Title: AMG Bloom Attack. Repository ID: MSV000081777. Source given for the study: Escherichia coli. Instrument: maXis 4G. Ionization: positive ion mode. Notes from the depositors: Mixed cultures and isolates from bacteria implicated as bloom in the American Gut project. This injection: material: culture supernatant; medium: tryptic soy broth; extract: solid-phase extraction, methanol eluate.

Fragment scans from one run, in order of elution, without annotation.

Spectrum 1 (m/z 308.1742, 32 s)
84.080 (2)
86.097 (2)
98.060 (7)
99.071 (1)
110.073 (1)
122.097 (2)
125.072 (14)
126.076 (1)
129.105 (1)
131.081 (1)
136.076 (2)
154.079 (1)
166.099 (3)
167.119 (18)
168.123 (2)
194.128 (1)
195.114 (55)
196.116 (5)
244.169 (1)
258.147 (1)
287.034 (2)
308.175 (100)

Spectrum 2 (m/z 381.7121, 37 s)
84.044 (6)
84.080 (6)
91.054 (11)
101.071 (4)
119.049 (8)
129.067 (3)
129.102 (24)
130.106 (3)
136.076 (100)
137.079 (9)
147.044 (11)
181.098 (14)
215.139 (24)
239.152 (9)
240.136 (11)
257.161 (3)
291.173 (3)
292.131 (7)
343.233 (6)
364.684 (4)
373.200 (4)
381.712 (4)

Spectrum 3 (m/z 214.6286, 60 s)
84.042 (86)
84.959 (24)
85.048 (13)
86.093 (25)
101.070 (19)
115.088 (36)
121.075 (15)
121.989 (9)
123.091 (19)
128.100 (15)
130.049 (100)
131.072 (12)
149.070 (11)
149.108 (20)
157.134 (37)
169.136 (9)
179.117 (9)
183.162 (10)
185.103 (11)
185.129 (32)
195.112 (13)
213.125 (53)

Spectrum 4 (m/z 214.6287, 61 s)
80.053 (7)
84.043 (58)
86.096 (36)
115.088 (18)
123.091 (18)
123.997 (9)
126.049 (8)
130.048 (100)
135.090 (15)
147.073 (12)
147.092 (8)
147.113 (8)
152.045 (8)
157.134 (38)
168.104 (12)
171.114 (9)
177.103 (13)
185.122 (9)
195.112 (10)
196.097 (15)
213.092 (8)
213.120 (54)

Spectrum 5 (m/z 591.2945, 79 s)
110.070 (13)
129.102 (3)
157.096 (3)
178.133 (5)
185.092 (4)
223.156 (14)
235.092 (5)
244.127 (4)
251.152 (5)
332.146 (33)
333.148 (6)
361.201 (3)
411.731 (2)
424.718 (5)
425.722 (4)
426.227 (3)
468.235 (3)
474.253 (9)
517.771 (6)
518.271 (4)
582.283 (5)
591.294 (100)

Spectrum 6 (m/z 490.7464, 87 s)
84.043 (3)
84.080 (5)
86.095 (3)
110.071 (15)
116.069 (11)
120.084 (2)
129.102 (10)
166.063 (2)
182.048 (3)
217.135 (4)
226.118 (4)
229.156 (8)
244.132 (5)
245.128 (3)
261.123 (3)
303.157 (3)
341.181 (3)
360.688 (100)
361.190 (37)
361.692 (8)
362.196 (3)
488.250 (5)

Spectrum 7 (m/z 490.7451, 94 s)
84.043 (2)
84.080 (4)
86.097 (2)
110.071 (13)
116.069 (11)
117.074 (1)
120.079 (2)
129.102 (9)
130.107 (1)
156.077 (2)
176.117 (3)
226.118 (2)
229.155 (3)
235.120 (1)
244.128 (3)
245.129 (1)
303.156 (2)
341.183 (2)
360.687 (100)
361.189 (36)
361.690 (8)
488.250 (2)

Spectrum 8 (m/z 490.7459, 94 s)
84.043 (1)
84.080 (3)
86.095 (1)
110.071 (11)
116.070 (13)
120.080 (2)
129.102 (8)
176.120 (3)
181.061 (2)
226.117 (1)
235.120 (2)
244.128 (3)
245.129 (2)
261.124 (2)
289.159 (2)
303.155 (2)
341.181 (1)
360.687 (100)
361.189 (41)
361.691 (9)
468.247 (1)
488.246 (2)

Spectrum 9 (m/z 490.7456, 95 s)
84.043 (1)
84.081 (4)
86.095 (2)
110.070 (13)
116.070 (10)
120.080 (1)
129.102 (7)
176.119 (3)
217.132 (2)
226.119 (2)
244.128 (3)
245.126 (1)
261.122 (2)
289.161 (2)
303.159 (3)
337.152 (1)
341.182 (1)
360.687 (100)
361.189 (39)
361.690 (8)
362.192 (1)
488.257 (1)

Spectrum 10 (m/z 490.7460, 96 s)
84.044 (2)
84.080 (4)
110.070 (10)
116.070 (15)
120.080 (2)
129.101 (10)
176.118 (3)
226.120 (2)
235.118 (2)
244.128 (3)
245.132 (2)
251.152 (1)
253.132 (1)
261.129 (1)
289.160 (2)
303.154 (2)
341.180 (1)
360.688 (100)
361.189 (36)
361.691 (8)
362.193 (2)
488.249 (1)

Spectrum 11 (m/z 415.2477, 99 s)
86.098 (21)
110.072 (7)
125.071 (7)
159.090 (7)
169.135 (12)
183.149 (19)
185.168 (5)
197.130 (32)
211.145 (20)
219.111 (100)
220.113 (10)
237.122 (37)
238.126 (6)
256.143 (12)
257.148 (5)
284.143 (8)
310.212 (13)
316.186 (79)
317.192 (6)
318.167 (10)
320.125 (6)
353.175 (8)

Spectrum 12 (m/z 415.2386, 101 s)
86.095 (15)
110.071 (8)
144.080 (6)
147.077 (5)
169.136 (8)
183.149 (15)
197.128 (32)
198.134 (12)
211.146 (20)
213.124 (6)
215.128 (9)
219.110 (100)
220.110 (11)
237.119 (35)
238.127 (6)
244.131 (8)
286.166 (10)
310.212 (19)
316.187 (44)
318.167 (37)
323.669 (6)
347.847 (9)

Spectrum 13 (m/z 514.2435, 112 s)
112.087 (4)
115.072 (2)
158.091 (6)
167.083 (11)
175.121 (3)
211.037 (2)
217.104 (2)
244.131 (2)
244.161 (3)
255.145 (14)
270.940 (2)
272.169 (2)
273.175 (2)
298.176 (2)
309.149 (2)
336.653 (2)
337.156 (2)
360.686 (2)
390.202 (2)
496.222 (2)
512.244 (3)
514.242 (100)

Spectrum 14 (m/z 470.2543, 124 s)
82.064 (3)
110.068 (3)
123.091 (6)
130.048 (6)
139.085 (3)
147.075 (9)
151.086 (8)
153.138 (7)
163.121 (4)
171.096 (3)
181.132 (35)
182.137 (4)
199.089 (11)
209.127 (10)
210.124 (2)
221.097 (2)
227.083 (16)
244.128 (100)
245.132 (8)
249.096 (2)
452.248 (5)
468.252 (2)

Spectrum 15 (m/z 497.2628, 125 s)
84.079 (1)
86.094 (2)
127.083 (17)
128.088 (1)
133.060 (2)
155.078 (16)
156.080 (2)
213.084 (3)
230.109 (100)
231.112 (9)
240.166 (5)
250.149 (2)
268.162 (5)
337.220 (1)
343.185 (2)
365.212 (2)
497.265 (10)

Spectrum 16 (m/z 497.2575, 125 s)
86.094 (2)
127.082 (9)
133.056 (3)
155.077 (15)
156.080 (1)
213.079 (3)
230.107 (100)
231.110 (11)
240.164 (4)
250.148 (1)
268.157 (6)
343.187 (3)
365.207 (2)
497.258 (11)

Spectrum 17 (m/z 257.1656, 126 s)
84.041 (12)
84.078 (61)
85.059 (8)
86.095 (33)
101.103 (5)
110.067 (12)
116.067 (100)
117.070 (5)
120.073 (5)
129.098 (86)
130.062 (7)
130.083 (14)
132.074 (5)
136.075 (5)
147.107 (8)
181.121 (5)
186.119 (53)
196.131 (7)
210.154 (6)
241.148 (6)
244.160 (7)
257.167 (8)

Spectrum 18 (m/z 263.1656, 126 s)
84.080 (8)
86.094 (55)
103.051 (6)
116.066 (91)
120.076 (100)
121.078 (8)
129.098 (5)
136.063 (4)
147.108 (7)
157.128 (43)
158.134 (5)
171.107 (9)
185.119 (9)
186.127 (4)
195.072 (4)
211.097 (4)
213.021 (3)
225.148 (3)
226.145 (9)
234.110 (4)
244.157 (45)
245.160 (10)

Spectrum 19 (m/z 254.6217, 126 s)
84.041 (100)
84.079 (37)
85.042 (7)
86.094 (43)
110.067 (85)
111.067 (5)
113.067 (7)
116.067 (45)
120.049 (4)
129.098 (26)
141.061 (12)
141.099 (5)
143.114 (8)
166.058 (6)
186.120 (14)
187.105 (5)
199.108 (8)
209.097 (8)
210.098 (5)
227.107 (36)
233.125 (4)
251.146 (11)

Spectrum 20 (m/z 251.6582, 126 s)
84.042 (55)
84.077 (54)
86.093 (100)
101.104 (13)
110.068 (80)
120.066 (10)
129.098 (43)
130.097 (9)
139.040 (7)
141.063 (11)
141.116 (7)
143.108 (7)
153.007 (7)
156.069 (21)
163.069 (7)
166.061 (11)
169.056 (9)
183.143 (9)
195.092 (7)
224.168 (8)
227.107 (28)
242.176 (11)

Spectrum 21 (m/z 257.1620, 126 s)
84.042 (10)
84.077 (71)
85.058 (9)
85.070 (6)
86.092 (26)
111.086 (5)
116.065 (83)
117.070 (6)
129.096 (100)
141.057 (7)
169.088 (6)
177.128 (7)
179.088 (6)
183.144 (12)
185.159 (8)
186.117 (46)
187.118 (14)
205.132 (9)
222.108 (7)
240.159 (7)
245.105 (6)
247.119 (6)

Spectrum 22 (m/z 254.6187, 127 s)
83.056 (9)
84.040 (63)
84.076 (21)
85.046 (8)
86.093 (35)
110.066 (100)
115.045 (7)
116.068 (27)
120.079 (13)
129.096 (55)
156.066 (9)
163.054 (7)
166.053 (14)
169.055 (7)
181.102 (7)
186.116 (21)
197.119 (10)
199.105 (16)
209.096 (15)
227.104 (27)
228.107 (12)
234.115 (11)

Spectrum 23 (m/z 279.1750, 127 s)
84.027 (5)
84.039 (8)
84.077 (43)
86.094 (26)
101.102 (7)
110.064 (10)
116.065 (100)
120.071 (4)
129.096 (68)
130.099 (5)
147.109 (9)
152.134 (5)
185.154 (5)
198.156 (5)
210.147 (5)
212.130 (9)
223.057 (5)
229.142 (8)
230.142 (15)
232.067 (9)
256.154 (8)
266.145 (5)

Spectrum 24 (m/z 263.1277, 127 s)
84.045 (2)
84.076 (8)
86.092 (31)
98.054 (3)
103.047 (4)
110.065 (3)
116.037 (3)
116.065 (76)
117.068 (3)
120.075 (100)
121.079 (8)
130.080 (2)
136.076 (3)
147.108 (4)
156.074 (3)
157.124 (10)
158.138 (3)
171.103 (6)
185.122 (3)
214.075 (3)
244.156 (15)
263.128 (22)

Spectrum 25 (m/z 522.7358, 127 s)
84.038 (17)
84.076 (27)
86.090 (71)
129.094 (37)
131.110 (14)
148.052 (23)
185.080 (20)
235.080 (23)
239.137 (9)
240.121 (23)
242.137 (19)
332.127 (100)
333.129 (13)
356.173 (14)
356.669 (8)
373.150 (9)
391.703 (18)
405.699 (9)
472.218 (18)
520.222 (9)
521.214 (9)
522.734 (35)

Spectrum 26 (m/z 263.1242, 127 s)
84.075 (11)
86.091 (15)
93.064 (2)
103.049 (10)
105.043 (3)
110.066 (3)
116.063 (68)
120.074 (100)
121.075 (19)
129.094 (4)
136.068 (3)
147.087 (2)
147.105 (5)
157.125 (17)
158.130 (2)
185.117 (3)
192.054 (3)
216.110 (3)
244.125 (3)
244.151 (10)
245.153 (4)
263.126 (17)

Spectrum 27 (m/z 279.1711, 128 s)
84.077 (44)
86.091 (53)
110.066 (11)
116.063 (100)
119.068 (7)
120.059 (8)
120.074 (8)
128.103 (6)
129.096 (42)
133.053 (6)
142.079 (7)
177.097 (7)
195.101 (8)
210.147 (6)
212.126 (11)
227.124 (6)
229.156 (6)
230.137 (16)
231.138 (6)
244.156 (7)
256.150 (13)
270.162 (7)

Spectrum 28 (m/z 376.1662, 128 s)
84.074 (10)
86.092 (11)
91.046 (8)
98.054 (5)
110.064 (13)
115.078 (4)
116.062 (38)
120.071 (5)
122.068 (4)
127.081 (5)
129.096 (6)
136.067 (44)
137.070 (8)
233.080 (7)
233.114 (100)
234.120 (13)
235.127 (5)
261.108 (51)
262.117 (5)
279.116 (22)
374.197 (4)
376.167 (13)

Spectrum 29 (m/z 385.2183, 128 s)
84.038 (9)
86.090 (17)
101.063 (12)
110.063 (34)
155.081 (14)
169.121 (18)
183.136 (20)
189.110 (9)
197.115 (34)
211.130 (17)
217.103 (22)
259.118 (15)
266.107 (18)
286.157 (100)
287.160 (13)
296.140 (13)
310.191 (10)
314.150 (7)
315.132 (25)
363.153 (39)
363.653 (12)
385.219 (60)

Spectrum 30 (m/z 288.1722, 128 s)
84.038 (1)
86.090 (100)
87.093 (5)
118.078 (9)
120.072 (2)
129.092 (9)
143.108 (6)
157.088 (2)
171.101 (19)
172.104 (2)
175.096 (22)
176.099 (1)
245.112 (1)
288.171 (6)

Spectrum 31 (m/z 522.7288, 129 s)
84.074 (37)
86.090 (100)
116.063 (14)
129.092 (30)
131.107 (15)
136.067 (14)
148.051 (32)
185.077 (13)
187.093 (12)
235.076 (29)
239.133 (14)
242.134 (22)
244.111 (12)
288.167 (12)
332.123 (96)
333.119 (13)
356.163 (16)
449.208 (12)
473.208 (13)
483.191 (11)
521.192 (19)
522.725 (14)

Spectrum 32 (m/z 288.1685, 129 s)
86.089 (100)
87.092 (4)
118.076 (8)
129.092 (7)
143.106 (5)
157.085 (2)
171.099 (23)
172.102 (2)
175.094 (28)
176.096 (2)
288.169 (8)

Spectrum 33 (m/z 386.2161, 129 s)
84.037 (19)
86.089 (21)
101.062 (19)
110.062 (77)
155.080 (30)
169.119 (19)
183.134 (32)
189.107 (11)
197.113 (35)
211.127 (19)
217.100 (28)
235.100 (10)
249.078 (11)
259.114 (15)
266.103 (29)
286.153 (100)
287.156 (16)
296.135 (16)
310.188 (10)
315.127 (34)
363.149 (62)
386.218 (12)

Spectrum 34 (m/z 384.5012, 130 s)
84.036 (18)
86.088 (24)
101.061 (19)
110.060 (79)
155.077 (30)
169.118 (18)
183.132 (30)
189.105 (10)
197.110 (34)
207.104 (11)
211.124 (23)
217.098 (35)
235.097 (12)
249.075 (13)
259.111 (23)
266.100 (32)
286.149 (100)
287.152 (12)
296.133 (21)
314.140 (12)
315.124 (45)
363.144 (68)

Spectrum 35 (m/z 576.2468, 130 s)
86.088 (10)
110.060 (30)
120.037 (10)
155.078 (26)
217.098 (41)
229.133 (19)
235.096 (22)
245.106 (13)
249.075 (12)
266.099 (31)
288.166 (30)
314.142 (100)
315.144 (17)
331.130 (12)
350.106 (17)
363.145 (17)
376.155 (13)
419.680 (30)
420.183 (14)
428.173 (13)
468.203 (17)
576.245 (56)

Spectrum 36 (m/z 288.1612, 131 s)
86.087 (100)
87.090 (4)
118.073 (8)
129.088 (6)
130.051 (2)
143.102 (5)
157.080 (2)
171.095 (23)
172.097 (2)
175.089 (26)
176.092 (2)
288.162 (8)

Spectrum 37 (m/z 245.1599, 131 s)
84.032 (4)
84.072 (4)
86.087 (100)
87.092 (4)
91.041 (2)
101.094 (3)
115.073 (2)
120.069 (26)
126.045 (2)
129.088 (6)
130.035 (10)
130.071 (3)
132.086 (2)
147.073 (2)
147.100 (4)
148.098 (2)
158.083 (3)
167.102 (2)
212.118 (2)
217.110 (18)
225.246 (2)
245.159 (11)

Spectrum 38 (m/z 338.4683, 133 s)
84.033 (7)
84.069 (42)
104.038 (10)
110.056 (92)
111.058 (6)
115.071 (7)
120.064 (17)
129.085 (24)
130.069 (17)
147.093 (24)
184.083 (10)
217.104 (17)
226.099 (25)
226.123 (11)
240.094 (18)
244.134 (100)
245.096 (11)
245.135 (11)
266.125 (11)
274.118 (12)
298.115 (13)
312.111 (12)

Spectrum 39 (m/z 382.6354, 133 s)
84.033 (16)
84.069 (13)
102.041 (16)
110.057 (13)
120.064 (9)
129.085 (11)
130.068 (8)
147.093 (15)
167.059 (45)
178.026 (9)
185.067 (15)
195.050 (26)
196.035 (31)
213.060 (9)
217.103 (21)
244.133 (100)
245.136 (10)
259.040 (26)
277.048 (12)
286.137 (11)
342.138 (10)
363.129 (9)

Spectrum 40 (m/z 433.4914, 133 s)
84.033 (17)
86.085 (16)
101.057 (17)
110.055 (31)
155.071 (7)
165.055 (9)
183.126 (12)
193.083 (10)
204.050 (9)
217.090 (43)
221.075 (20)
285.063 (16)
296.121 (16)
310.104 (8)
314.129 (21)
319.790 (8)
349.114 (9)
356.122 (8)
374.123 (9)
388.118 (100)
389.117 (13)
413.105 (9)

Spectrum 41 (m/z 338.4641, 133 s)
84.068 (30)
86.083 (6)
104.037 (9)
110.055 (58)
115.069 (6)
120.062 (16)
129.083 (22)
130.067 (11)
147.091 (21)
155.069 (5)
184.081 (10)
198.076 (7)
217.101 (15)
226.095 (28)
240.091 (18)
244.130 (100)
245.096 (10)
245.132 (10)
266.123 (10)
274.113 (13)
298.112 (12)
312.107 (14)

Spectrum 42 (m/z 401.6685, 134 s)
84.032 (8)
84.068 (44)
86.083 (8)
91.041 (8)
110.055 (9)
119.031 (12)
120.063 (7)
129.083 (34)
130.031 (18)
136.055 (64)
147.054 (34)
181.108 (9)
227.069 (15)
233.095 (9)
244.094 (100)
245.095 (11)
261.088 (9)
281.155 (8)
299.164 (20)
338.798 (21)
339.132 (8)
396.203 (11)

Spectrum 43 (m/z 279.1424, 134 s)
84.030 (6)
84.067 (38)
85.069 (2)
86.083 (27)
116.052 (100)
117.054 (6)
120.061 (2)
129.081 (66)
130.083 (3)
165.074 (2)
183.119 (3)
185.134 (6)
197.133 (2)
199.113 (2)
208.125 (5)
210.128 (5)
212.104 (5)
227.101 (2)
230.113 (26)
231.114 (3)
256.124 (11)
270.140 (4)

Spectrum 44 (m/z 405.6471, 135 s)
84.030 (6)
84.067 (7)
86.082 (3)
91.040 (14)
101.054 (3)
119.030 (11)
120.061 (7)
129.082 (15)
130.029 (5)
136.054 (100)
137.057 (8)
147.020 (13)
147.053 (10)
181.068 (10)
227.067 (3)
239.113 (5)
240.097 (4)
244.091 (38)
245.093 (6)
292.082 (6)
391.137 (6)
397.135 (4)

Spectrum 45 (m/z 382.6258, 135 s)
84.030 (32)
84.067 (18)
86.083 (17)
101.055 (11)
102.038 (20)
110.053 (48)
129.081 (20)
147.090 (17)
155.067 (14)
167.055 (37)
185.062 (16)
195.045 (30)
196.028 (31)
217.096 (21)
226.119 (10)
244.127 (100)
245.129 (10)
259.035 (30)
266.083 (18)
315.102 (14)
342.129 (15)
363.121 (27)

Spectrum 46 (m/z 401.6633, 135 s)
84.030 (8)
84.067 (46)
86.082 (12)
91.039 (10)
110.054 (11)
119.030 (12)
120.061 (9)
129.081 (24)
130.029 (13)
136.053 (81)
147.021 (8)
147.053 (34)
155.092 (7)
181.103 (9)
197.097 (9)
227.066 (15)
244.090 (100)
245.092 (11)
261.080 (7)
299.159 (27)
338.793 (12)
396.196 (9)

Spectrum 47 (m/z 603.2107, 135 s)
98.043 (2)
126.033 (2)
130.027 (7)
136.052 (10)
147.051 (18)
169.104 (11)
170.109 (1)
197.095 (10)
227.065 (4)
233.088 (7)
234.091 (1)
244.088 (72)
245.090 (8)
261.079 (3)
342.122 (1)
360.130 (5)
407.124 (11)
408.127 (3)
457.168 (1)
504.158 (6)
505.159 (1)
603.211 (100)

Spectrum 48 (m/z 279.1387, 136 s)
84.029 (8)
84.065 (35)
86.081 (27)
104.033 (3)
110.052 (5)
116.050 (100)
117.052 (4)
120.059 (7)
129.079 (67)
138.101 (3)
156.050 (4)
197.129 (4)
208.119 (5)
210.126 (3)
212.111 (8)
226.124 (3)
230.111 (29)
233.124 (4)
244.125 (4)
256.122 (10)
269.116 (6)
270.137 (4)

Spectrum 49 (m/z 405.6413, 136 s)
84.029 (6)
84.066 (9)
86.081 (15)
91.038 (8)
110.052 (5)
119.029 (12)
120.060 (17)
129.079 (20)
130.027 (7)
136.052 (100)
137.055 (8)
147.018 (10)
147.051 (14)
181.067 (11)
185.097 (4)
227.062 (5)
233.124 (11)
239.110 (4)
244.087 (41)
245.090 (6)
292.082 (4)
391.129 (8)

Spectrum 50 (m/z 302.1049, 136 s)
84.029 (59)
86.080 (11)
110.050 (14)
115.065 (12)
116.049 (18)
130.026 (56)
132.056 (18)
136.050 (75)
144.053 (12)
147.049 (24)
159.062 (32)
169.101 (28)
188.035 (16)
197.093 (100)
198.093 (12)
205.060 (19)
215.090 (14)
227.060 (32)
233.087 (33)
244.083 (79)
261.075 (32)
287.086 (25)

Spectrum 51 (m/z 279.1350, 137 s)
84.028 (12)
84.065 (63)
85.068 (5)
86.080 (28)
93.028 (4)
110.050 (9)
116.049 (100)
117.051 (9)
119.027 (4)
120.059 (9)
129.079 (62)
136.051 (6)
147.087 (9)
156.047 (5)
175.061 (5)
181.064 (6)
183.115 (4)
197.130 (5)
212.100 (6)
230.106 (27)
256.117 (12)
263.122 (6)

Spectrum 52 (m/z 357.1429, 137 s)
84.028 (49)
84.064 (28)
86.079 (100)
87.081 (7)
102.034 (28)
115.064 (16)
129.076 (75)
130.024 (26)
148.031 (85)
183.113 (11)
198.084 (14)
213.105 (24)
226.074 (81)
227.076 (8)
227.101 (16)
228.126 (15)
261.093 (18)
322.113 (9)
325.159 (10)
339.136 (31)
340.138 (6)
342.183 (17)

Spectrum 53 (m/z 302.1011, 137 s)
84.028 (46)
84.064 (25)
86.079 (100)
110.049 (21)
116.048 (32)
129.077 (19)
130.023 (63)
132.054 (55)
136.049 (65)
144.053 (29)
147.048 (19)
157.103 (18)
159.060 (82)
169.100 (25)
187.072 (33)
197.089 (72)
205.057 (30)
227.057 (33)
233.085 (28)
244.082 (69)
261.075 (24)
287.083 (63)

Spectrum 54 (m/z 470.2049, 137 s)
86.079 (24)
110.049 (5)
127.061 (7)
130.024 (11)
147.047 (23)
155.051 (10)
169.100 (16)
183.113 (27)
197.090 (9)
211.103 (31)
212.106 (4)
260.109 (11)
268.113 (5)
302.111 (19)
324.164 (10)
339.173 (14)
357.143 (45)
358.146 (7)
359.123 (7)
367.163 (8)
468.190 (7)
470.206 (100)

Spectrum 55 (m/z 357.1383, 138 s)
84.026 (53)
84.063 (46)
86.078 (92)
101.049 (10)
102.034 (30)
110.046 (11)
115.062 (15)
129.075 (100)
130.022 (31)
148.029 (66)
183.110 (12)
197.089 (11)
198.081 (13)
213.101 (25)
226.072 (71)
227.096 (15)
228.122 (15)
261.090 (18)
261.120 (10)
322.107 (9)
339.132 (41)
342.180 (14)

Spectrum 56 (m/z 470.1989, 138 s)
84.063 (7)
86.078 (31)
110.048 (14)
129.075 (11)
130.023 (11)
136.047 (6)
147.045 (31)
155.049 (8)
169.098 (11)
183.110 (34)
197.087 (9)
211.100 (32)
244.077 (11)
260.106 (14)
268.108 (7)
302.105 (18)
324.159 (10)
339.164 (10)
357.136 (45)
359.116 (8)
367.156 (6)
470.198 (100)

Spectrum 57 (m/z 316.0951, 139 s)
86.077 (7)
104.030 (19)
112.061 (14)
112.086 (6)
120.054 (6)
129.073 (9)
130.021 (5)
141.071 (6)
155.083 (6)
183.084 (17)
188.053 (19)
195.033 (8)
197.086 (5)
200.106 (23)
201.079 (20)
202.045 (5)
213.039 (16)
227.063 (10)
229.104 (33)
255.052 (8)
272.075 (100)
273.077 (9)

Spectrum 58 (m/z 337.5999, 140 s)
84.024 (7)
101.047 (2)
115.059 (3)
116.042 (2)
130.019 (17)
136.043 (13)
143.084 (73)
144.088 (5)
147.042 (22)
148.043 (2)
171.073 (17)
202.073 (2)
226.066 (1)
227.049 (14)
233.073 (20)
234.076 (2)
244.072 (100)
245.074 (9)
261.063 (15)
262.065 (2)
268.102 (6)
330.101 (2)

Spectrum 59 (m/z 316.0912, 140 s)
84.024 (13)
84.061 (7)
102.031 (5)
104.028 (17)
112.060 (14)
120.052 (10)
129.071 (20)
130.019 (11)
141.068 (5)
157.072 (6)
183.081 (18)
188.050 (20)
195.031 (6)
200.104 (16)
201.076 (7)
213.037 (11)
227.059 (9)
229.101 (35)
240.078 (7)
255.050 (8)
272.072 (100)
273.074 (7)

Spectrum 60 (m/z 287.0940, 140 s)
86.076 (2)
98.036 (2)
110.045 (2)
112.060 (15)
113.044 (5)
116.043 (100)
117.045 (6)
120.052 (15)
124.056 (2)
127.056 (15)
140.048 (3)
142.064 (37)
152.045 (2)
155.044 (8)
156.058 (5)
157.070 (4)
169.068 (14)
186.091 (21)
197.057 (5)
214.079 (68)
215.081 (6)
217.082 (2)
